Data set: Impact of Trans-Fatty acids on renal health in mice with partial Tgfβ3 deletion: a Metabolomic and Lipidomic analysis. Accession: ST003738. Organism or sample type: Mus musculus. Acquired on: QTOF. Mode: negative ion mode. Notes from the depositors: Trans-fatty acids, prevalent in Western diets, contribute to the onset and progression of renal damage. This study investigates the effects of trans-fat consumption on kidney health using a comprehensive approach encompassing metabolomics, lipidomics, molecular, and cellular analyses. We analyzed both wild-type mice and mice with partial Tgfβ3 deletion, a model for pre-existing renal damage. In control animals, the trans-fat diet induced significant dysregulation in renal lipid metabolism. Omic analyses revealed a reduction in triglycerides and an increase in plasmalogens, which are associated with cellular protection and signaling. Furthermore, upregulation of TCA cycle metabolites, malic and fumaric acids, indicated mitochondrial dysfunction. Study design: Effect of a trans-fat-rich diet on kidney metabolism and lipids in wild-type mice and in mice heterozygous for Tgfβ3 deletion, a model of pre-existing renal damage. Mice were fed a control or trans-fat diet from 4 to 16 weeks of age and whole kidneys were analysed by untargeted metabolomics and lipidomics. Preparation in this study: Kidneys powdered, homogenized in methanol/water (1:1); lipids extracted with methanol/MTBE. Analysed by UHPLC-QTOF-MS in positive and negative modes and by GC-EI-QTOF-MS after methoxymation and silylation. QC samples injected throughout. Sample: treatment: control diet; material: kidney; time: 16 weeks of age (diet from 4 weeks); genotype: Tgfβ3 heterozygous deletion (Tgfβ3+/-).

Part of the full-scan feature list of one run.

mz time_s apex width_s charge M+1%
696.967 1535 1.1e3 177 - -
303.913 1536 1.2e3 35 - -
240.062 1536 9.9e2 52 - -
1062.924 1536 9.7e2 183 - -
576.973 1536 9.0e2 19 - -
248.906 1536 8.9e2 9 - -
254.926 1538 1.0e3 18 - -
778.955 1538 9.4e2 206 - -
1049.934 1538 8.8e2 148 - -
130.888 1538 8.8e2 21 - -
760.958 1539 8.8e2 38 - -
996.946 1540 1.1e3 585 - -
678.961 1540 9.6e2 167 - -
147.940 1540 8.6e2 23 - -
160.989 1541 2.8e3 39 - -
160.977 1541 2.3e3 7 - -
172.867 1541 1.0e3 7 - -
170.943 1541 8.9e2 20 - -
224.997 1541 8.6e2 19 - -
213.015 1541 8.6e2 77 - -
203.942 1542 1.3e3 62 - -
178.977 1542 1.2e3 24 - -
294.984 1543 1.0e3 11 - -
147.011 1543 9.6e2 16 - -
646.971 1544 9.0e2 102 - -
233.941 1544 8.7e2 27 - -
157.932 1544 8.6e2 10 - -
170.913 1544 8.6e2 12 - -
322.888 1545 1.1e3 14 - -
94.921 1545 1.1e3 52 - -
272.960 1545 1.0e3 33 - -
876.952 1545 9.8e2 245 - -
728.959 1545 9.7e2 152 - -
204.942 1546 2.6e3 308 - -
1140.933 1547 8.5e2 56 - -
458.001 1548 1.0e3 20 - -
246.936 1548 8.6e2 6 - -
299.933 1549 1.0e3 17 - -
200.941 1550 1.3e3 302 - -
294.989 1550 1.2e3 23 - -
738.946 1551 3.3e3 481 - -
373.954 1551 1.3e3 14 - -
422.971 1551 9.9e2 187 - -
170.871 1551 9.6e2 52 - -
946.950 1552 1.1e3 570 - -
131.951 1553 2.5e3 96 - -
165.938 1553 9.5e2 19 - -
174.997 1554 9.9e2 6 - -
576.973 1554 9.7e2 30 - -
931.943 1556 1.5e3 611 - -
151.896 1556 1.2e3 80 - -
96.939 1556 9.4e2 19 - -
397.228 1556 8.8e2 6 - -
324.888 1557 1.2e3 32 - -
188.933 1557 1.2e3 9 - -
188.947 1557 1.1e3 10 - -
473.286 1558 1.4e3 172 - -
318.979 1558 1.2e3 514 - -
1022.931 1558 1.2e3 606 - -
354.979 1558 9.2e2 10 - -
204.956 1559 1.3e3 9 - -
460.984 1559 9.9e2 16 - -
219.953 1559 9.4e2 13 - -
706.963 1559 8.6e2 5 - -
304.983 1560 9.8e2 62 - -
217.952 1560 9.5e2 40 - -
660.968 1560 8.7e2 99 - -
906.948 1560 8.7e2 51 - -
896.953 1561 1.1e3 665 - -
119.946 1561 1.0e3 52 - -
626.970 1561 9.3e2 71 - -
1006.942 1561 8.6e2 17 - -
160.977 1562 2.5e3 28 - -
147.940 1562 1.1e3 20 - -
213.915 1562 8.8e2 14 - -
178.952 1563 1.6e3 154 - -
147.963 1563 1.3e3 92 - -
93.035 1563 1.2e3 58 - -
424.983 1563 8.8e2 132 - -
188.943 1564 1.2e3 9 - -
246.938 1564 8.8e2 12 - -
145.896 1565 1.6e3 269 - -
488.829 1565 1.0e3 150 - -
180.915 1566 1.4e3 11 - -
510.980 1566 1.2e3 92 - -
231.931 1567 1.3e3 164 - -
308.909 1568 1.0e3 67 - -
225.898 1568 9.6e2 62 - -
236.928 1568 8.7e2 6 - -
180.900 1569 1.8e3 11 - -
322.891 1570 1.3e3 12 - -
305.918 1572 9.0e2 58 - -
1024.945 1572 8.7e2 7 - -
254.933 1573 1.1e3 10 - -
299.934 1573 8.8e2 14 - -
328.955 1574 9.2e2 14 - -
114.949 1574 8.9e2 114 - -
219.967 1574 8.6e2 16 - -
1138.920 1574 8.6e2 27 - -
94.919 1575 1.3e3 17 - -
